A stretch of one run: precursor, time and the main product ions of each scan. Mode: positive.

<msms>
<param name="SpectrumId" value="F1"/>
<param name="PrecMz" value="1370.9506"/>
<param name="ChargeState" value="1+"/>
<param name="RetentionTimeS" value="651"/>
<masses>327.075 383.140 439.201 495.264 510.741 551.326 607.388 663.452 734.157 937.164 1026.597 1186.979 1321.916</masses>
<heights>41 158 426 1000 31 529 591 848 36 32 35 31 40</heights>
</msms>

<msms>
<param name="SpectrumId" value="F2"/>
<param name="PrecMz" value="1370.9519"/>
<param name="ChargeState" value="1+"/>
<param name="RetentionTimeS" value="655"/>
<masses>383.139 439.202 495.156 495.265 551.326 607.388 663.450 708.507 1163.065</masses>
<heights>230 539 35 1000 509 509 762 46 38</heights>
</msms>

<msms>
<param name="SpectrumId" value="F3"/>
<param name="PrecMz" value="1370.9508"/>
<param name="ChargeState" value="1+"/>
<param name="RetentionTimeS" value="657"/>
<masses>327.075 383.139 439.202 495.264 551.327 607.389 663.451</masses>
<heights>31 147 380 1000 482 433 640</heights>
</msms>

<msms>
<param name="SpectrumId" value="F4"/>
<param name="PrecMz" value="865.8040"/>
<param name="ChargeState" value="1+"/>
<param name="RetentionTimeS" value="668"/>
<masses>210.184 227.211 384.325 401.350 402.335 419.362 451.387 530.490 547.517</masses>
<heights>1000 201 34 35 136 513 56 34 214</heights>
</msms>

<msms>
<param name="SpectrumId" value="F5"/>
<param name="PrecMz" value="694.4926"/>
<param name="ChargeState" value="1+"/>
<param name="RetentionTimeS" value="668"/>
<masses>124.982 327.076 383.140 439.201 495.264 551.326 607.389 663.452</masses>
<heights>35 100 289 536 1000 591 617 409</heights>
</msms>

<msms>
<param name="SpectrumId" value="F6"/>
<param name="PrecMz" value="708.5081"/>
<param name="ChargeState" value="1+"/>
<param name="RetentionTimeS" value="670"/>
<masses>327.075 383.139 439.201 495.264 551.326 607.389 663.451</masses>
<heights>117 271 554 1000 536 578 413</heights>
</msms>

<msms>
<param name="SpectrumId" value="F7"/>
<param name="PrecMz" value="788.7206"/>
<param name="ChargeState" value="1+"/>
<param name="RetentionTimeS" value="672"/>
<masses>210.184 227.211 402.334 419.361 547.517</masses>
<heights>1000 190 97 313 125</heights>
</msms>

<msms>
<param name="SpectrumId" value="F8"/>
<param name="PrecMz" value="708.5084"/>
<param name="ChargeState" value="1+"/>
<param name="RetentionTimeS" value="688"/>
<masses>91.912 233.121 327.076 383.139 439.202 495.264 551.329 554.276 607.388 663.450</masses>
<heights>42 33 56 308 581 1000 467 32 582 296</heights>
</msms>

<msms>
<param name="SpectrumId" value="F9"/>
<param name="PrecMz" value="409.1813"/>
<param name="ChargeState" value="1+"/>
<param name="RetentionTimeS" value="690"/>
<masses>116.052 172.115 204.087</masses>
<heights>713 1000 279</heights>
</msms>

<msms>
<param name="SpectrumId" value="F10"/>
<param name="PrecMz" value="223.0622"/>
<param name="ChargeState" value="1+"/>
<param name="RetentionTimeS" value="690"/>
<masses>112.966 141.977 158.972 207.034 210.127 223.063</masses>
<heights>273 207 194 208 205 1000</heights>
</msms>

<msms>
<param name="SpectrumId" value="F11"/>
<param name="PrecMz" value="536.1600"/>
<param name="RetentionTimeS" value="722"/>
<masses>91.057 149.044 167.055 223.062 225.040 239.094 281.049 283.029 299.060 344.976 359.027 415.035 503.105</masses>
<heights>124 113 300 43 33 101 125 57 1000 143 85 121 40</heights>
</msms>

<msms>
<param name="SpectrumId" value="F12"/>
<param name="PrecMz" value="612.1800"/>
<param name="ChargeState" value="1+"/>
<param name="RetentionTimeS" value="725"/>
<masses>91.057 93.054 114.073 149.045 167.055 221.083 239.094 240.095 241.092 285.007 286.008 287.005 299.061 300.061 301.056 311.313 355.068 356.070 357.066 373.078 375.075 420.991</masses>
<heights>969 55 131 124 299 139 459 135 198 459 160 503 395 169 312 56 646 313 1000 56 168 197</heights>
</msms>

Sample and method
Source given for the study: environmental samples
Mass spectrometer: Q Exactive
Extract: solid phase extraction (PPL), methanol
Material: soil dissolved organic matter
Method: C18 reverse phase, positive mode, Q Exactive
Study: Soil DOM
